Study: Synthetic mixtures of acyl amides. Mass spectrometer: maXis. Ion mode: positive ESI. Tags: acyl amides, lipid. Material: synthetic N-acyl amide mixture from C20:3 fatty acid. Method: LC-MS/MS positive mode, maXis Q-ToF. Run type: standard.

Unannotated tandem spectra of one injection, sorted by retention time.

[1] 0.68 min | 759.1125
```text
121.0646 / 424
122.0677 / 18
138.0903 / 145
139.0968 / 16
622.0281 / 999
623.0267 / 80
624.0347 / 30
```

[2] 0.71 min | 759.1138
```text
121.0643 / 383
122.0659 / 56
138.0918 / 125
540.0104 / 42
621.9688 / 36
622.0277 / 999
623.0370 / 126
```

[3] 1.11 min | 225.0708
```text
91.0546 / 39
116.9679 / 41
121.0110 / 189
147.0681 / 83
149.0058 / 999
150.0115 / 59
162.0384 / 43
163.0221 / 63
166.0330 / 123
174.9848 / 77
180.0473 / 100
184.9660 / 45
190.0319 / 64
208.0434 / 191
```

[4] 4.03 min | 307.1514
```text
146.0588 / 79
151.0216 / 53
160.0740 / 76
175.0218 / 68
178.0327 / 368
192.0482 / 87
216.1393 / 91
220.0435 / 999
221.0467 / 113
231.0845 / 49
234.0574 / 202
248.1111 / 115
290.1213 / 78
307.1494 / 120
```

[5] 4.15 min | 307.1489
```text
146.0602 / 142
147.0260 / 426
160.0755 / 99
164.0531 / 79
178.0330 / 472
192.0484 / 227
208.0432 / 74
220.0437 / 999
221.0463 / 157
231.0850 / 177
234.0593 / 351
248.1118 / 265
290.1218 / 463
307.1505 / 173
```

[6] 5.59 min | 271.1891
```text
105.0709 / 58
106.0872 / 85
212.2349 / 41
230.2504 / 70
256.2678 / 125
271.1885 / 999
```

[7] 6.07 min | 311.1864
```text
109.1028 / 59
110.1014 / 46
111.0436 / 119
138.0926 / 111
139.0746 / 51
144.0795 / 61
153.0526 / 253
181.0509 / 55
181.1200 / 111
191.1077 / 163
209.1185 / 999
210.1225 / 209
226.1799 / 88
237.1079 / 99
```

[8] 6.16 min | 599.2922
```text
144.0791 / 212
181.0846 / 78
210.1015 / 305
235.0548 / 78
237.1092 / 83
295.1191 / 70
339.1603 / 274
351.1565 / 97
456.2183 / 999
457.2186 / 227
458.2274 / 65
482.2386 / 146
596.4960 / 67
599.2925 / 937
```

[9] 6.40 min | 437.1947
```text
83.0865 / 40
85.0768 / 42
91.0508 / 46
99.0381 / 40
116.0699 / 64
121.1015 / 72
123.1163 / 57
143.0846 / 50
144.0791 / 104
193.0829 / 37
267.1197 / 49
417.3907 / 51
434.4139 / 59
437.1975 / 999
```

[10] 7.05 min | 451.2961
```text
121.0999 / 55
130.0664 / 52
144.0798 / 127
146.0597 / 254
147.0626 / 42
159.0922 / 252
170.0603 / 51
188.0714 / 999
189.0763 / 134
205.0986 / 131
206.1024 / 50
229.1941 / 49
247.2004 / 43
451.3001 / 43
```

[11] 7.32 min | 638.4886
```text
112.0854 / 33
251.0855 / 38
315.2039 / 95
316.2064 / 35
332.2384 / 33
333.1087 / 46
333.2182 / 192
334.2219 / 42
339.1353 / 33
346.3121 / 42
350.2453 / 235
351.2470 / 75
620.4782 / 34
638.4897 / 999
```

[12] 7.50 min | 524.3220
```text
95.0864 / 181
127.0380 / 103
144.0795 / 181
159.0930 / 99
172.0634 / 125
174.0792 / 100
190.0691 / 137
195.1018 / 92
218.0668 / 278
221.1157 / 88
221.1644 / 999
236.0776 / 275
238.1925 / 894
239.1969 / 101
```

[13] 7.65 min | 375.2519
```text
105.0694 / 280
112.0875 / 354
121.0995 / 291
144.0789 / 730
375.2524 / 999
```

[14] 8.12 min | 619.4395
```text
115.0858 / 8
144.0791 / 10
289.9445 / 8
351.9628 / 10
393.9688 / 10
400.3425 / 7
413.9774 / 11
415.9682 / 7
455.9892 / 9
475.9933 / 17
477.9875 / 23
540.0057 / 72
558.0126 / 32
619.4394 / 999
```

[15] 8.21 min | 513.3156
```text
144.0825 / 40
149.0070 / 47
178.0334 / 333
179.0386 / 43
190.0328 / 672
191.0362 / 63
192.0491 / 118
208.0436 / 999
209.0461 / 134
209.0758 / 78
225.0705 / 783
226.0729 / 110
495.3109 / 63
513.3147 / 332
```

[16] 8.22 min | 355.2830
```text
91.0553 / 64
95.0863 / 86
105.0691 / 130
107.0841 / 88
117.0714 / 68
129.0670 / 60
133.1028 / 78
144.0808 / 117
159.1152 / 63
161.1310 / 108
187.1496 / 63
191.1426 / 75
197.0835 / 66
355.2840 / 999
```

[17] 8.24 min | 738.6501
```text
344.2950 / 165
345.2985 / 28
346.3102 / 305
347.3130 / 75
358.3091 / 25
360.3250 / 18
414.3350 / 16
415.3705 / 22
417.3823 / 20
720.6401 / 999
721.6440 / 492
722.6467 / 115
723.6493 / 17
738.6526 / 101
```

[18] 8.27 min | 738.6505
```text
344.2951 / 204
345.2998 / 44
346.3111 / 276
347.3150 / 61
359.3094 / 21
414.3276 / 43
432.3937 / 20
452.3620 / 39
702.6337 / 21
703.6204 / 29
720.6413 / 999
721.6434 / 509
722.6429 / 114
738.6474 / 102
```

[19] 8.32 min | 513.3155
```text
93.0699 / 19
107.0852 / 17
121.1011 / 17
146.0612 / 23
149.0061 / 110
159.1199 / 14
166.0322 / 40
180.0111 / 14
180.0500 / 34
208.0434 / 999
209.0454 / 116
210.0402 / 44
225.0705 / 328
226.0726 / 35
```

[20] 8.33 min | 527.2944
```text
93.0713 / 43
109.1053 / 55
123.0414 / 49
144.0800 / 94
178.0325 / 470
179.0330 / 70
192.0091 / 41
195.0593 / 389
222.0230 / 198
239.0498 / 101
384.3565 / 39
386.3815 / 40
483.3029 / 110
525.4033 / 999
```

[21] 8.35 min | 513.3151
```text
93.0697 / 21
95.0861 / 28
121.1013 / 25
135.1166 / 21
149.0060 / 79
166.0323 / 40
180.0480 / 27
208.0431 / 999
209.0459 / 127
210.0402 / 48
225.0698 / 686
226.0724 / 82
227.0673 / 36
289.2550 / 23
```

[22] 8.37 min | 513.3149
```text
93.0695 / 23
95.0856 / 27
107.0855 / 20
121.1009 / 23
149.0057 / 71
166.0327 / 51
180.0481 / 36
208.0431 / 999
209.0461 / 120
210.0395 / 46
225.0698 / 659
226.0725 / 83
227.0668 / 29
289.2534 / 26
```

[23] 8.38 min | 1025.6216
```text
208.0432 / 388
209.0470 / 41
225.0696 / 999
226.0726 / 125
227.0663 / 50
271.2442 / 40
289.2528 / 109
290.2550 / 28
349.1587 / 29
415.2052 / 28
429.2215 / 29
513.3149 / 599
514.3173 / 233
515.3159 / 60
```

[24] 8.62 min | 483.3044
```text
81.0700 / 21
95.0867 / 22
107.0863 / 17
144.0808 / 96
165.0246 / 15
166.0304 / 23
178.0326 / 999
179.0346 / 106
180.0284 / 41
195.0590 / 733
196.0619 / 94
197.0544 / 30
448.3191 / 19
483.3046 / 33
```

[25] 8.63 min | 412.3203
```text
81.0734 / 92
95.0597 / 152
95.0836 / 140
105.0700 / 73
109.1028 / 189
120.0669 / 162
121.0651 / 135
144.0791 / 154
145.0847 / 76
181.0845 / 93
209.0789 / 166
223.0955 / 106
412.3181 / 999
```

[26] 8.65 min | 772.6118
```text
342.2796 / 140
346.3114 / 575
347.3152 / 150
360.2907 / 208
361.2912 / 68
396.2677 / 190
398.3012 / 58
718.6262 / 410
719.6291 / 168
720.6306 / 76
736.6356 / 552
737.6375 / 250
770.5217 / 130
772.6118 / 999
```

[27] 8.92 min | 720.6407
```text
346.3112 / 999
347.3144 / 217
348.3187 / 18
360.3271 / 87
361.3303 / 22
416.4001 / 20
417.3852 / 60
418.3882 / 15
434.4114 / 46
435.4137 / 12
704.6442 / 21
705.6342 / 38
706.6342 / 17
720.6403 / 17
```

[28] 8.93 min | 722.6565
```text
346.3113 / 528
347.3142 / 134
348.3180 / 15
360.3269 / 44
361.3305 / 11
416.3994 / 8
417.3850 / 34
418.3878 / 8
434.4110 / 24
435.4142 / 7
704.6451 / 13
705.6322 / 21
706.6353 / 10
722.6567 / 999
```

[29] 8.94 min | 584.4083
```text
88.1125 / 283
95.0848 / 50
161.1321 / 35
173.1310 / 41
228.1962 / 999
229.2002 / 136
238.2158 / 52
243.2111 / 56
268.2250 / 38
278.2485 / 50
285.2232 / 77
303.2338 / 58
372.3267 / 109
390.3361 / 106
```

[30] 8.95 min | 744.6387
```text
121.0628 / 6
123.0427 / 10
137.0569 / 15
189.1602 / 6
255.1231 / 6
267.1157 / 5
295.1563 / 6
377.3625 / 7
400.3323 / 6
420.2356 / 7
539.4170 / 9
742.3882 / 6
742.4997 / 5
744.6371 / 999
```

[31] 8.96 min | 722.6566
```text
346.3113 / 558
347.3146 / 138
348.3176 / 16
360.3268 / 45
361.3296 / 12
416.4013 / 9
417.3848 / 34
418.3881 / 9
434.4112 / 25
435.4145 / 7
704.6462 / 13
705.6332 / 21
706.6363 / 9
722.6567 / 999
```

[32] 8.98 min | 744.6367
```text
123.0399 / 26
137.0587 / 24
144.0806 / 86
197.0795 / 23
237.1121 / 39
253.1415 / 21
293.1342 / 45
295.1154 / 75
295.1501 / 37
297.1328 / 23
327.1358 / 21
471.3371 / 84
472.3515 / 24
744.6368 / 999
```

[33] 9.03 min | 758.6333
```text
309.1298 / 44
309.1690 / 85
311.1482 / 71
346.3115 / 665
347.3152 / 174
360.3262 / 86
382.2902 / 54
417.3867 / 49
471.3343 / 165
472.3357 / 66
722.6553 / 999
723.6594 / 519
724.6653 / 110
758.6327 / 982
```

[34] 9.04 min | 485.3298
```text
117.0696 / 18
132.0809 / 12
143.0723 / 14
144.0808 / 999
145.0841 / 113
161.1076 / 37
184.1694 / 16
201.1966 / 11
432.3276 / 18
449.3509 / 19
450.3563 / 10
```

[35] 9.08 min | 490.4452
```text
143.0736 / 33
144.0809 / 999
145.0839 / 206
161.1092 / 42
184.1707 / 459
185.1722 / 54
201.1962 / 256
202.1991 / 40
360.3276 / 273
361.3282 / 51
377.3531 / 186
378.3574 / 48
487.3612 / 217
488.3648 / 189
```

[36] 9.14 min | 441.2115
```text
104.0535 / 330
121.0625 / 360
123.0412 / 738
133.0333 / 738
144.0841 / 340
150.0597 / 999
165.0590 / 225
209.0792 / 295
237.1105 / 610
243.2111 / 210
253.1397 / 235
267.1135 / 338
439.2087 / 216
441.2143 / 210
```

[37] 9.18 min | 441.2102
```text
84.0817 / 225
121.0629 / 335
123.0421 / 999
135.1158 / 222
137.0570 / 417
138.0673 / 217
144.0801 / 328
163.0731 / 328
181.0866 / 225
193.0856 / 303
235.1318 / 244
261.1350 / 281
295.1497 / 271
311.1505 / 274
```

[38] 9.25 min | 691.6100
```text
95.0875 / 15
121.0663 / 13
144.0791 / 32
239.0927 / 15
285.2186 / 17
303.2328 / 13
360.3224 / 55
361.3272 / 18
372.2906 / 22
377.3557 / 49
389.3140 / 40
677.5705 / 26
689.4754 / 37
691.6117 / 999
```

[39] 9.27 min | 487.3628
```text
117.0728 / 22
121.0992 / 30
123.0426 / 54
123.0817 / 21
144.0813 / 115
145.0840 / 23
203.1823 / 29
209.0756 / 33
346.2505 / 22
485.3755 / 36
487.3620 / 999
```

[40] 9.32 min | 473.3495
```text
123.0398 / 57
137.0565 / 59
144.0835 / 50
237.1105 / 38
267.1177 / 39
471.3289 / 95
473.3477 / 999
```

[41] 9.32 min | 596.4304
```text
123.1161 / 88
137.0578 / 241
138.0616 / 79
144.0787 / 218
205.0846 / 78
209.0790 / 113
231.1352 / 92
233.1519 / 87
235.1335 / 83
245.1532 / 117
253.1379 / 82
291.1599 / 999
292.1631 / 205
308.1833 / 249
```

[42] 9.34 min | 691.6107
```text
123.0402 / 13
123.1149 / 7
144.0816 / 9
197.0793 / 11
265.1398 / 7
319.2289 / 7
351.2976 / 7
360.3240 / 19
377.3534 / 18
387.2716 / 7
388.2805 / 7
405.3123 / 8
689.4904 / 12
691.6113 / 999
```

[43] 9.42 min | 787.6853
```text
88.1124 / 245
184.1705 / 61
198.1858 / 62
205.1946 / 44
212.2012 / 79
224.2014 / 42
226.2182 / 81
278.2481 / 42
289.2539 / 107
294.2786 / 41
376.3582 / 999
377.3613 / 258
378.3664 / 44
412.3344 / 98
```

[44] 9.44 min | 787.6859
```text
88.1124 / 223
109.1006 / 47
170.1549 / 59
184.1693 / 65
198.1856 / 55
212.2023 / 73
226.2164 / 49
240.2323 / 56
289.2527 / 95
292.2671 / 45
294.2785 / 55
376.3582 / 999
377.3622 / 306
412.3385 / 104
```

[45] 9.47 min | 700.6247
```text
88.1129 / 495
123.0416 / 81
180.1393 / 111
198.1477 / 160
268.2301 / 173
270.2431 / 999
271.2444 / 135
294.2809 / 260
305.2496 / 254
310.2737 / 520
311.2786 / 122
374.3415 / 176
392.3530 / 792
393.3554 / 276
```

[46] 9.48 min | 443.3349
```text
119.0847 / 39
121.0633 / 53
123.0422 / 55
137.0953 / 34
144.0789 / 77
177.0899 / 45
179.1052 / 43
181.0842 / 67
209.0797 / 44
237.1102 / 48
253.1450 / 34
255.1238 / 63
441.3091 / 38
443.3345 / 999
```

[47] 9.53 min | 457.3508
```text
123.0422 / 86
144.0801 / 38
179.0681 / 34
181.0844 / 35
183.0672 / 48
193.0835 / 33
197.0788 / 87
209.0781 / 48
223.0942 / 39
251.0890 / 51
455.2263 / 34
455.2643 / 36
455.3341 / 52
457.3494 / 999
```

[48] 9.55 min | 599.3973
```text
131.0834 / 23
143.0742 / 25
144.0803 / 999
145.0839 / 133
161.1068 / 100
209.0795 / 24
237.1101 / 24
243.2153 / 26
285.2217 / 46
351.2433 / 24
428.2958 / 27
445.3223 / 144
446.3268 / 33
463.3340 / 59
```

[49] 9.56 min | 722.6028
```text
84.0804 / 186
130.0884 / 78
147.1123 / 158
188.0710 / 105
346.3104 / 378
370.3144 / 130
414.3354 / 771
415.3409 / 226
433.3441 / 220
434.3501 / 90
435.3602 / 192
719.5682 / 929
720.5695 / 605
722.6041 / 999
```

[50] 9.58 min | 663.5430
```text
123.0422 / 9
144.0796 / 5
187.1497 / 6
237.1102 / 8
290.2452 / 8
303.2320 / 8
308.2604 / 18
343.2251 / 11
361.2356 / 25
661.4571 / 11
661.5148 / 7
663.5432 / 999
```

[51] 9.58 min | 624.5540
```text
318.2788 / 850
319.2823 / 164
335.3065 / 999
336.3083 / 184
360.3270 / 965
361.3293 / 197
377.3534 / 857
378.3560 / 243
485.3123 / 106
540.0019 / 112
585.3994 / 91
622.0293 / 976
623.0318 / 229
624.5557 / 134
```

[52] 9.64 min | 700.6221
```text
88.1119 / 261
123.0409 / 85
270.2454 / 125
291.2439 / 90
294.2797 / 143
305.2505 / 103
310.2751 / 999
311.2774 / 271
360.3254 / 200
377.3526 / 320
378.3564 / 86
391.3323 / 74
392.3517 / 437
393.3554 / 174
```

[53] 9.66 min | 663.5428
```text
88.1132 / 27
123.0424 / 37
137.0570 / 28
161.1320 / 21
250.2146 / 24
286.1904 / 20
308.2586 / 129
343.2275 / 37
359.2207 / 40
361.2367 / 129
372.3257 / 32
661.4481 / 29
661.5267 / 27
663.5443 / 999
```

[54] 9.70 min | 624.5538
```text
121.1000 / 65
163.1473 / 64
318.2793 / 586
319.2834 / 160
335.3057 / 550
336.3096 / 94
360.3274 / 591
361.3311 / 125
377.3537 / 597
378.3558 / 209
540.0038 / 131
622.0278 / 999
623.0339 / 262
624.5486 / 56
```

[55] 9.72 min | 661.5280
```text
119.0838 / 11
123.0421 / 14
137.0582 / 12
173.1325 / 11
193.0822 / 13
209.0771 / 15
303.2324 / 13
317.2139 / 12
359.2271 / 13
377.3524 / 16
658.4966 / 11
659.4789 / 18
659.5180 / 22
661.5281 / 999
```

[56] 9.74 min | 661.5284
```text
86.0590 / 24
123.0423 / 35
137.0587 / 20
144.0802 / 21
147.1163 / 22
163.1466 / 20
197.0799 / 32
209.0805 / 23
237.1091 / 26
285.2272 / 18
303.2364 / 18
357.1563 / 19
659.5223 / 59
661.5271 / 999
```

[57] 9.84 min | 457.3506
```text
121.0621 / 22
123.0420 / 53
137.0573 / 66
149.0587 / 22
179.1026 / 24
197.0786 / 56
209.0795 / 86
235.1302 / 34
237.1127 / 32
255.1213 / 24
267.1215 / 49
295.1505 / 22
347.1764 / 25
457.3503 / 999
```

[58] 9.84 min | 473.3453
```text
88.1125 / 41
95.0859 / 32
109.1006 / 37
121.0607 / 29
181.0805 / 30
193.0865 / 30
197.0791 / 63
209.0781 / 57
237.1090 / 31
255.1205 / 31
378.3700 / 55
471.3218 / 29
471.3764 / 32
473.3458 / 999
```

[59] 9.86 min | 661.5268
```text
123.0415 / 11
135.1178 / 6
144.0822 / 5
181.0833 / 6
195.1003 / 7
255.1216 / 7
325.1593 / 5
329.1576 / 9
359.2182 / 7
659.3807 / 7
659.5149 / 18
661.5281 / 999
```

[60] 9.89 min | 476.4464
```text
88.1136 / 78
121.0680 / 55
123.0422 / 48
137.0962 / 58
179.0676 / 66
193.0840 / 67
209.0772 / 50
221.1167 / 61
235.1337 / 55
349.1639 / 49
419.2074 / 53
473.3461 / 999
473.3981 / 71
474.3476 / 565
```

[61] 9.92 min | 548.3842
```text
123.0411 / 57
316.2263 / 179
346.2734 / 148
347.2744 / 57
386.3035 / 131
412.3188 / 999
413.3236 / 280
414.3229 / 54
512.4066 / 915
513.4114 / 250
514.4154 / 71
545.4034 / 528
546.4033 / 314
548.3871 / 115
```

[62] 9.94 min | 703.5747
```text
88.1136 / 7
123.0427 / 12
270.2434 / 15
325.1747 / 7
358.3111 / 8
360.3279 / 9
375.3394 / 7
377.3529 / 6
392.3488 / 7
665.4786 / 9
666.4742 / 6
701.4548 / 9
701.5608 / 14
703.5750 / 999
```

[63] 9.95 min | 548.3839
```text
123.0421 / 55
316.2247 / 194
317.2309 / 55
346.2711 / 174
347.2707 / 43
372.2881 / 39
412.3186 / 968
413.3217 / 260
512.4069 / 999
513.4126 / 375
514.4130 / 34
545.4027 / 623
546.4067 / 382
548.3862 / 110
```

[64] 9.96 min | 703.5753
```text
123.0412 / 6
270.2440 / 9
375.3344 / 6
392.3563 / 8
453.3417 / 6
701.4502 / 5
701.5576 / 9
703.5750 / 999
```

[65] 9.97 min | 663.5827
```text
203.1795 / 73
269.2289 / 51
287.2365 / 105
358.3112 / 728
359.3159 / 229
360.3268 / 928
361.3284 / 237
375.3378 / 779
376.3401 / 204
377.3534 / 999
378.3566 / 301
379.3625 / 62
661.5268 / 65
663.5821 / 221
```

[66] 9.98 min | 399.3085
```text
95.0607 / 81
112.0846 / 32
116.0714 / 25
121.0592 / 23
123.0412 / 74
123.0808 / 35
137.0594 / 28
181.0841 / 31
209.0782 / 30
255.1185 / 24
267.1196 / 49
309.1656 / 21
397.1868 / 32
399.3083 / 999
```

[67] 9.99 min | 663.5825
```text
119.0837 / 68
203.1806 / 88
287.2389 / 181
358.3116 / 839
359.3130 / 190
360.3259 / 950
361.2363 / 69
361.3300 / 282
375.3375 / 850
376.3390 / 235
377.3522 / 999
378.3559 / 301
661.5275 / 260
663.5848 / 230
```

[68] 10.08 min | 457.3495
```text
123.0408 / 70
124.0452 / 23
144.0831 / 26
179.0667 / 24
179.1054 / 21
195.0975 / 31
209.0779 / 26
211.0952 / 25
237.1116 / 33
253.1439 / 22
267.1167 / 20
325.1660 / 35
455.2267 / 26
457.3514 / 999
```

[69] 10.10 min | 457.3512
```text
123.0422 / 87
125.0189 / 23
137.0575 / 43
144.0798 / 68
179.0663 / 28
181.0827 / 36
197.0762 / 45
235.1324 / 28
239.0864 / 31
255.1218 / 31
267.1202 / 39
455.2649 / 38
455.3331 / 24
457.3520 / 999
```

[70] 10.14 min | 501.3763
```text
123.0413 / 57
139.0760 / 35
179.0681 / 26
181.0822 / 41
195.1003 / 32
197.0791 / 37
207.1022 / 26
221.1176 / 30
237.1129 / 32
251.1267 / 27
253.1438 / 31
255.1219 / 37
311.1550 / 27
501.3768 / 999
```

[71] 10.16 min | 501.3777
```text
123.0417 / 39
137.0584 / 46
179.0697 / 24
181.0847 / 41
195.1036 / 32
197.0812 / 28
209.0784 / 23
211.0950 / 22
255.1206 / 41
295.1526 / 21
498.3888 / 28
499.2656 / 22
499.3398 / 27
501.3766 / 999
```

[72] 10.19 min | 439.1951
```text
123.0420 / 999
137.0571 / 388
163.0740 / 415
179.0696 / 374
181.0816 / 433
193.0834 / 588
209.0793 / 509
237.1135 / 452
251.0970 / 513
251.1258 / 413
253.1428 / 429
293.1384 / 333
311.1454 / 315
437.2407 / 837
```

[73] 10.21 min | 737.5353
```text
253.1054 / 19
428.2803 / 20
430.3273 / 82
431.3345 / 29
453.3446 / 24
563.4476 / 51
701.5573 / 999
702.5618 / 499
703.5682 / 241
704.5780 / 47
733.5859 / 26
734.5848 / 188
735.5773 / 66
737.5347 / 451
```

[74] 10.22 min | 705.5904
```text
123.0413 / 25
137.0578 / 30
195.1008 / 25
237.1092 / 26
318.2133 / 24
351.2279 / 35
365.2035 / 29
400.2469 / 94
671.4679 / 27
702.4490 / 49
702.5599 / 119
703.4538 / 74
703.5635 / 98
705.5897 / 999
```

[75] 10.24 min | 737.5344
```text
123.0429 / 36
181.0870 / 46
428.2853 / 44
428.3505 / 66
430.3281 / 97
431.3354 / 40
701.5593 / 999
702.5647 / 535
703.5700 / 204
704.5645 / 37
733.5929 / 46
734.5870 / 431
735.5833 / 175
737.5336 / 387
```

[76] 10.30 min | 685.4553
```text
123.0413 / 138
195.1003 / 111
197.0782 / 96
209.0782 / 118
253.1060 / 106
303.2321 / 189
343.2243 / 999
344.2296 / 282
379.1989 / 175
392.3555 / 93
649.4789 / 698
650.4787 / 298
651.4858 / 112
685.4473 / 349
```

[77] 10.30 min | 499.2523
```text
121.0628 / 238
123.0419 / 999
137.0567 / 408
179.0717 / 249
181.0813 / 350
195.1005 / 367
197.0815 / 234
221.1168 / 218
237.1085 / 432
253.1074 / 337
255.1181 / 291
295.1555 / 294
497.2615 / 251
497.4192 / 874
```

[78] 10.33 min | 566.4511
```text
88.1130 / 146
123.0420 / 98
163.0735 / 99
181.0817 / 114
193.0841 / 164
209.0790 / 185
223.0951 / 101
228.1970 / 118
237.1089 / 124
260.1998 / 435
268.2299 / 175
309.1299 / 97
372.3313 / 189
566.4532 / 999
```

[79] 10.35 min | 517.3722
```text
123.0422 / 62
137.0568 / 23
179.0704 / 26
181.0846 / 38
195.0980 / 32
197.0785 / 38
235.1348 / 19
237.1095 / 44
251.1259 / 20
255.1193 / 35
515.3246 / 29
515.3553 / 44
515.4459 / 144
517.3711 / 999
```

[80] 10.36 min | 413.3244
```text
121.0623 / 38
123.0409 / 51
137.0560 / 38
177.0901 / 47
179.0674 / 38
181.0830 / 38
183.0616 / 30
209.0802 / 59
235.1295 / 29
237.1106 / 66
255.1277 / 31
411.2337 / 49
411.3150 / 29
413.3239 / 999
```

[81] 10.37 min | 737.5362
```text
123.0416 / 10
428.3521 / 13
430.3302 / 26
453.3446 / 18
587.4539 / 21
588.4609 / 67
589.4693 / 22
673.5605 / 11
701.5587 / 999
702.5618 / 455
703.5645 / 110
704.5730 / 13
734.5671 / 12
737.5353 / 213
```

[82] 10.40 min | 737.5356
```text
123.0429 / 14
197.0780 / 14
209.0799 / 11
428.3471 / 10
430.3315 / 20
673.5635 / 15
701.5599 / 999
702.5627 / 528
703.5650 / 104
704.5734 / 14
734.5118 / 10
734.5757 / 39
735.5762 / 20
737.5357 / 267
```

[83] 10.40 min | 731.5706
```text
123.0429 / 6
384.3226 / 5
397.3204 / 53
398.3102 / 23
399.3063 / 5
425.3139 / 5
426.3007 / 6
443.3266 / 50
444.3296 / 17
701.5580 / 7
729.5530 / 8
731.5710 / 999
```

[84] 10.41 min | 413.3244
```text
123.0415 / 60
123.1187 / 23
137.0592 / 26
138.0595 / 22
179.0714 / 21
197.0794 / 25
209.0783 / 88
221.1213 / 27
223.0934 / 52
237.1092 / 40
411.3024 / 29
413.3252 / 999
```

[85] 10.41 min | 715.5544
```text
285.2211 / 204
356.2952 / 210
360.3286 / 766
361.3329 / 212
373.3263 / 230
374.3065 / 171
377.3532 / 999
378.3568 / 204
391.3336 / 529
410.2838 / 163
427.3094 / 221
661.5699 / 286
679.5799 / 234
715.5551 / 302
```

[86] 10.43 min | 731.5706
```text
397.3190 / 59
398.3070 / 28
399.3074 / 8
426.2993 / 11
443.3249 / 61
444.3283 / 18
701.5702 / 6
731.5701 / 999
```

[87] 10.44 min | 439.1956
```text
121.0635 / 314
123.0422 / 982
137.0583 / 356
179.0680 / 727
181.0822 / 790
193.0832 / 554
195.1000 / 509
197.0807 / 483
209.0784 / 811
235.1305 / 300
237.1097 / 650
251.1265 / 363
267.1169 / 342
437.2189 / 999
```

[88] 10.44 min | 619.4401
```text
123.0417 / 19
137.0527 / 15
195.0947 / 17
197.0789 / 31
295.1143 / 15
412.3175 / 22
475.9932 / 15
487.3810 / 15
540.0075 / 42
616.5157 / 28
617.3577 / 27
617.4188 / 53
617.4731 / 33
619.4401 / 999
```

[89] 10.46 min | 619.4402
```text
123.0445 / 22
193.0828 / 22
237.1110 / 26
255.1230 / 21
318.2813 / 22
329.1611 / 29
475.9973 / 18
540.0091 / 62
552.4400 / 22
617.3496 / 28
617.4136 / 39
617.4750 / 37
617.5197 / 33
619.4392 / 999
```

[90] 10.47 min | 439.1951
```text
121.0633 / 583
123.0406 / 999
165.0487 / 416
177.0886 / 871
181.0861 / 572
195.0997 / 508
197.0774 / 877
209.0781 / 927
223.0957 / 433
237.1107 / 524
253.1382 / 433
267.1210 / 627
295.1512 / 613
437.2376 / 638
```

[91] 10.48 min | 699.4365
```text
123.0409 / 132
137.0578 / 118
181.0853 / 104
237.1096 / 62
335.2236 / 133
357.2057 / 568
358.2117 / 99
663.4611 / 480
664.4634 / 260
695.6443 / 116
696.6443 / 441
697.5284 / 62
697.6507 / 439
699.4363 / 999
```
